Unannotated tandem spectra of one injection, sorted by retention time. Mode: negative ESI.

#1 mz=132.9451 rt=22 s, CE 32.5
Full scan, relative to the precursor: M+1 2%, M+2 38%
mz <- c(51.0750, 59.0122, 65.0129, 70.9581, 71.0122, 72.0447, 91.0286, 106.0280, 106.0396, 115.0023, 115.9197)
intensity <- c(0.080, 1.000, 0.192, 0.086, 0.109, 0.085, 0.218, 0.166, 0.209, 0.385, 0.096)

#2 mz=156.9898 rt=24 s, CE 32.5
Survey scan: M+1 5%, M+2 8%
mz <- c(59.0123)
intensity <- c(1.000)

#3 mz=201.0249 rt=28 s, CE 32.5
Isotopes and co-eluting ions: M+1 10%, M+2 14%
mz <- c(59.0123, 157.0344, 159.0140, 201.0248)
intensity <- c(1.000, 0.092, 0.022, 0.221)

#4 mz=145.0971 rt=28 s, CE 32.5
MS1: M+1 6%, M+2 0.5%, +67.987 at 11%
mz <- c(59.0121, 74.0233, 81.9177, 83.0490, 84.0438, 87.0073, 87.8950, 89.9759, 93.9706, 99.0802, 101.0697, 118.0397, 127.0498, 128.0337, 145.0970)
intensity <- c(0.014, 0.020, 0.012, 0.016, 0.018, 0.029, 0.014, 0.015, 0.015, 0.025, 0.014, 0.053, 0.043, 0.026, 1.000)

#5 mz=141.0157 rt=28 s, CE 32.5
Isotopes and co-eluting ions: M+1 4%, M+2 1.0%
mz <- c(59.0123)
intensity <- c(1.000)

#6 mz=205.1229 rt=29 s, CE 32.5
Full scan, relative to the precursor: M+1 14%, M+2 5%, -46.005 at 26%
mz <- c(88.0089, 159.1166, 162.8035, 162.8930, 166.8920)
intensity <- c(0.299, 1.000, 0.271, 0.385, 0.257)

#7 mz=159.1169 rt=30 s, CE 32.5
mz <- c(59.0123, 61.0165, 73.0279, 97.0645, 99.9243, 100.9321, 101.0234, 106.0398, 111.0069, 114.9478, 115.9193, 116.9195, 116.9270, 118.8519, 143.0853, 143.9221, 153.8431, 159.1163)
intensity <- c(0.937, 0.061, 0.056, 0.037, 0.091, 0.399, 0.026, 0.067, 0.032, 0.124, 1.000, 0.050, 0.379, 0.025, 0.318, 0.025, 0.026, 0.166)

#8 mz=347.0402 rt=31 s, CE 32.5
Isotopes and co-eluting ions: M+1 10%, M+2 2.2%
mz <- c(50.9550, 54.0723, 69.0421, 78.9575, 96.9681, 135.0299, 138.9783, 150.9791, 183.7826, 211.0009, 218.9474, 257.0073, 298.3018, 347.0405)
intensity <- c(0.035, 0.035, 0.037, 1.000, 0.442, 0.189, 0.047, 0.074, 0.039, 0.056, 0.041, 0.059, 0.043, 0.193)

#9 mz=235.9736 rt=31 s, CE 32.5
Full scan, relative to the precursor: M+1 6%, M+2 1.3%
mz <- c(59.0123, 60.0156, 87.8991, 91.0289, 110.0542, 178.0978, 191.9825, 208.9491, 235.9733)
intensity <- c(1.000, 0.041, 0.024, 0.046, 0.025, 0.029, 0.065, 0.044, 0.031)

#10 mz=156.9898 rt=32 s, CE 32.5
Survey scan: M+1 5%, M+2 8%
mz <- c(59.0123)
intensity <- c(1.000)

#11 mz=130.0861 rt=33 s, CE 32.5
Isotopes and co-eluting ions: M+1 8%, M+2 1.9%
mz <- c(69.8979, 82.1081, 88.0170, 88.0388, 94.1129, 130.0860)
intensity <- c(0.007, 0.010, 0.008, 0.019, 0.007, 1.000)

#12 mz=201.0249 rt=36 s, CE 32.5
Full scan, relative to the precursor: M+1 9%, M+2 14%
mz <- c(59.0123, 157.0345, 159.0139, 201.0248)
intensity <- c(1.000, 0.088, 0.029, 0.208)

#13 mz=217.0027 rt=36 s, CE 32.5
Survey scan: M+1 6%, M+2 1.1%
mz <- c(59.0123, 70.0816, 85.0797, 85.9653, 120.0369, 120.9411, 174.9917, 217.0022)
intensity <- c(1.000, 0.033, 0.039, 0.039, 0.038, 0.038, 0.406, 0.282)

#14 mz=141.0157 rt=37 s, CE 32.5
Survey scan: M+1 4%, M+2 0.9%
mz <- c(59.0123)
intensity <- c(1.000)

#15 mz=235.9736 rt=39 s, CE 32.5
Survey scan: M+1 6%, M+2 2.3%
mz <- c(59.0123, 88.0319, 159.0251, 191.9832, 208.9501)
intensity <- c(1.000, 0.021, 0.021, 0.067, 0.033)

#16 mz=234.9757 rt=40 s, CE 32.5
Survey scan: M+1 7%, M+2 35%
mz <- c(57.8999, 59.0123, 131.9711, 148.9384, 190.9859, 207.9513)
intensity <- c(0.023, 1.000, 0.038, 0.038, 0.028, 0.057)

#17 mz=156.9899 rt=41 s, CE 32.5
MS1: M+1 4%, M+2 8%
mz <- c(59.0123, 130.0397)
intensity <- c(1.000, 0.032)

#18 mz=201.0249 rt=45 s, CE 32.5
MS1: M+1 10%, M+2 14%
mz <- c(59.0123, 157.0345, 159.0137, 201.0248)
intensity <- c(1.000, 0.090, 0.029, 0.201)

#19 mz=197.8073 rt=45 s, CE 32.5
mz <- c(60.1094, 62.4373, 72.9419, 81.0189, 146.2374, 196.1423)
intensity <- c(0.729, 0.762, 0.868, 1.000, 0.886, 0.905)

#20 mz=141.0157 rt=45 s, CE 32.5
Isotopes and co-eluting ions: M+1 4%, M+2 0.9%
mz <- c(59.0123)
intensity <- c(1.000)

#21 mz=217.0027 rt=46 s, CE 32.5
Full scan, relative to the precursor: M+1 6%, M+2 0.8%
mz <- c(59.0123, 59.9916, 69.9262, 95.0372, 132.0550, 151.0128, 174.9914, 217.0030)
intensity <- c(1.000, 0.032, 0.046, 0.037, 0.052, 0.043, 0.427, 0.238)

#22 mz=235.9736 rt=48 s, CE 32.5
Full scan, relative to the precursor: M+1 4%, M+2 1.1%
mz <- c(59.0123, 91.0286, 191.9830, 235.9716)
intensity <- c(1.000, 0.030, 0.061, 0.022)

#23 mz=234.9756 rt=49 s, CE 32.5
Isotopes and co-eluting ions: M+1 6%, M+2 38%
mz <- c(58.9389, 59.0123, 105.8656, 106.9269, 137.0320, 148.9378, 160.8934, 175.9486, 190.9850, 207.9521)
intensity <- c(0.023, 1.000, 0.023, 0.024, 0.020, 0.040, 0.020, 0.024, 0.024, 0.045)

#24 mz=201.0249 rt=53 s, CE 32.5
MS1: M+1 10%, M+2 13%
mz <- c(59.0122, 157.0346, 159.0138, 201.0247)
intensity <- c(1.000, 0.072, 0.031, 0.198)

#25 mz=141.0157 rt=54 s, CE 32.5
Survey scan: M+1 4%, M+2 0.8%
mz <- c(59.0122)
intensity <- c(1.000)

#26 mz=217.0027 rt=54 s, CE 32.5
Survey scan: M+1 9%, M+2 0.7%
mz <- c(50.0596, 59.0123, 73.9621, 174.9914, 196.0435, 217.0025)
intensity <- c(0.035, 1.000, 0.036, 0.443, 0.036, 0.279)

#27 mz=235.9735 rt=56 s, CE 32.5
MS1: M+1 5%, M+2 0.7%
mz <- c(59.0123, 91.0284, 185.0712, 191.9829, 208.9495, 235.9736)
intensity <- c(1.000, 0.023, 0.021, 0.089, 0.030, 0.024)

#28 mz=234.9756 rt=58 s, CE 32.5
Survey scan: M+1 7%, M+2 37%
mz <- c(59.0123, 131.9705, 148.9385, 175.9631, 190.9837, 207.9518)
intensity <- c(1.000, 0.022, 0.027, 0.026, 0.031, 0.073)

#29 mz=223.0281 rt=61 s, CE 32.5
mz <- c(52.9010, 59.0123, 141.0161, 217.8290, 223.0278)
intensity <- c(0.024, 0.289, 0.031, 0.036, 1.000)

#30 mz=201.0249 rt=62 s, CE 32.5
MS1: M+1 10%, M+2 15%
mz <- c(59.0122, 157.0345, 159.0138, 201.0249)
intensity <- c(1.000, 0.088, 0.031, 0.259)

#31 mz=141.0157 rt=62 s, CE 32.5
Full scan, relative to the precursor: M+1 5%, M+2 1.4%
mz <- c(59.0122)
intensity <- c(1.000)

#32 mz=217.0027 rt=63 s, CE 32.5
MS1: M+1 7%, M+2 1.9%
mz <- c(53.9503, 57.0330, 59.0122, 83.9861, 127.0379, 132.9799, 174.9914, 203.8895, 217.0021)
intensity <- c(0.031, 0.029, 1.000, 0.030, 0.030, 0.043, 0.341, 0.031, 0.267)

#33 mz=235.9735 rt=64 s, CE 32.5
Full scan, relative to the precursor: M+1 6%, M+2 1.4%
mz <- c(59.0123, 191.9831, 208.9500, 235.9723)
intensity <- c(1.000, 0.066, 0.030, 0.027)

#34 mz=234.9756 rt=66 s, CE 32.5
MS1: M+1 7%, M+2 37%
mz <- c(59.0123, 148.9385, 207.9518, 234.9764)
intensity <- c(1.000, 0.024, 0.066, 0.024)

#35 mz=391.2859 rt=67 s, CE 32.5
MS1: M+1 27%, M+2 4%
mz <- c(53.9110, 84.7893, 87.6860, 91.5646, 91.5698, 92.1584, 100.2700, 130.1815, 147.8052, 163.9916, 171.7166, 391.2857)
intensity <- c(0.021, 0.029, 0.026, 0.063, 0.055, 0.027, 0.025, 0.030, 0.026, 0.025, 0.028, 1.000)

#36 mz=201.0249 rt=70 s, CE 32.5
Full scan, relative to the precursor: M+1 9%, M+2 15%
mz <- c(59.0122, 157.0345, 159.0138, 201.0247)
intensity <- c(1.000, 0.087, 0.020, 0.217)

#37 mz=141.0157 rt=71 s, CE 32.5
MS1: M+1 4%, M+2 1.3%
mz <- c(59.0122)
intensity <- c(1.000)

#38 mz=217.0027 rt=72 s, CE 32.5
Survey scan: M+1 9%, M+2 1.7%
mz <- c(59.0123, 64.9556, 70.0567, 174.9914, 217.0026)
intensity <- c(1.000, 0.028, 0.028, 0.339, 0.195)

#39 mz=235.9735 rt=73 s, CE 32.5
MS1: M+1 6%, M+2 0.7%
mz <- c(59.0123, 191.9832, 208.9490, 235.9727)
intensity <- c(1.000, 0.070, 0.023, 0.020)

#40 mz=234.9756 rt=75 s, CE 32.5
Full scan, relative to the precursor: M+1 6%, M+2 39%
mz <- c(59.0123, 148.9381, 187.9355, 207.9517, 234.9748)
intensity <- c(1.000, 0.027, 0.021, 0.062, 0.032)

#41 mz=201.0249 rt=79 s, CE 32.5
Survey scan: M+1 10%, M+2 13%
mz <- c(59.0123, 157.0345, 159.0141, 201.0247)
intensity <- c(1.000, 0.065, 0.027, 0.195)

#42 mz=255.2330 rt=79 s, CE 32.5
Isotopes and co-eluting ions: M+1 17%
mz <- c(249.8612, 255.2328)
intensity <- c(0.007, 1.000)

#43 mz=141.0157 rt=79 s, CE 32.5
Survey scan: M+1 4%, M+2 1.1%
mz <- c(59.0123)
intensity <- c(1.000)

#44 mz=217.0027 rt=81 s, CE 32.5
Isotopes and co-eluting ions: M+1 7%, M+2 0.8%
mz <- c(59.0122, 90.3988, 113.2939, 174.9914, 217.0024)
intensity <- c(1.000, 0.027, 0.026, 0.347, 0.272)

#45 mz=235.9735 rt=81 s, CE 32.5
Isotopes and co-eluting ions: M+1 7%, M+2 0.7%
mz <- c(59.0123, 191.9826)
intensity <- c(1.000, 0.078)

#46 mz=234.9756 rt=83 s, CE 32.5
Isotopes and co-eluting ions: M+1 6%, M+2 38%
mz <- c(59.0123, 148.9371, 207.9519)
intensity <- c(1.000, 0.024, 0.065)

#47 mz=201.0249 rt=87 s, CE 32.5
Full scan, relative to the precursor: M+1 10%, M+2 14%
mz <- c(59.0123, 157.0346, 159.0141, 201.0249)
intensity <- c(1.000, 0.088, 0.027, 0.224)

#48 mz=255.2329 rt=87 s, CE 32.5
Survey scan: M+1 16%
mz <- c(70.0181, 255.2328)
intensity <- c(0.006, 1.000)

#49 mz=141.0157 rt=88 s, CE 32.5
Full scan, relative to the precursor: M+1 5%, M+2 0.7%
mz <- c(59.0123)
intensity <- c(1.000)

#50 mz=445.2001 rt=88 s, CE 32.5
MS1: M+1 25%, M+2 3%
mz <- c(59.0123, 61.0873, 183.7941, 355.1676, 385.1789)
intensity <- c(1.000, 0.029, 0.029, 0.273, 0.094)

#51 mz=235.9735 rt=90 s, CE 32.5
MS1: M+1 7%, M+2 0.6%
mz <- c(59.0123, 191.9835, 208.9503, 235.9734)
intensity <- c(1.000, 0.054, 0.040, 0.032)

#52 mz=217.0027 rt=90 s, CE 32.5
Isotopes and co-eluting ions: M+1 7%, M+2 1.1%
mz <- c(59.0123, 174.9915, 207.0939, 217.0030)
intensity <- c(1.000, 0.336, 0.028, 0.239)

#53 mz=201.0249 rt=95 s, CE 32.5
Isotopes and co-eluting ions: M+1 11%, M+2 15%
mz <- c(59.0123, 157.0345, 159.0141, 201.0249)
intensity <- c(1.000, 0.094, 0.031, 0.207)

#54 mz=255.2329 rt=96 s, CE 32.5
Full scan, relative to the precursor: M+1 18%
mz <- c(140.0827, 255.2328)
intensity <- c(0.008, 1.000)

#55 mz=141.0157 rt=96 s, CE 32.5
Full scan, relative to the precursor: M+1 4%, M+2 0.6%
mz <- c(59.0123)
intensity <- c(1.000)

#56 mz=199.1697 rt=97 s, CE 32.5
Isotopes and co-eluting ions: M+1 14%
mz <- c(52.0747, 113.0377, 199.1696)
intensity <- c(0.008, 0.009, 1.000)

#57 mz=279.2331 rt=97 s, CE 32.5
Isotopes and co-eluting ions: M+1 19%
mz <- c(59.0121, 279.2328)
intensity <- c(0.020, 1.000)

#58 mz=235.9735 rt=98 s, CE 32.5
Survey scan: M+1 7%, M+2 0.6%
mz <- c(59.0123, 191.9828, 208.9494, 235.9748)
intensity <- c(1.000, 0.078, 0.050, 0.024)

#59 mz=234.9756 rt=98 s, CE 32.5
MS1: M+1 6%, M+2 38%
mz <- c(59.0123, 89.8722, 102.9886, 207.9513)
intensity <- c(1.000, 0.021, 0.027, 0.057)

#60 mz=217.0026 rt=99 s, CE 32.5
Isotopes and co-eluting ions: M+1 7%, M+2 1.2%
mz <- c(59.0123, 95.0519, 133.9486, 174.9915, 217.0024)
intensity <- c(1.000, 0.027, 0.028, 0.425, 0.245)

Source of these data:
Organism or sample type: Homo sapiens
Acquired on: Thermo Q Exactive Orbitrap
Extract: methanol
Method: reversed-phase C18, negative mode
Material: whole blood
Clinical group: healthy control
Sample: sample source: Whole blood; disease state: Healthy control
Study: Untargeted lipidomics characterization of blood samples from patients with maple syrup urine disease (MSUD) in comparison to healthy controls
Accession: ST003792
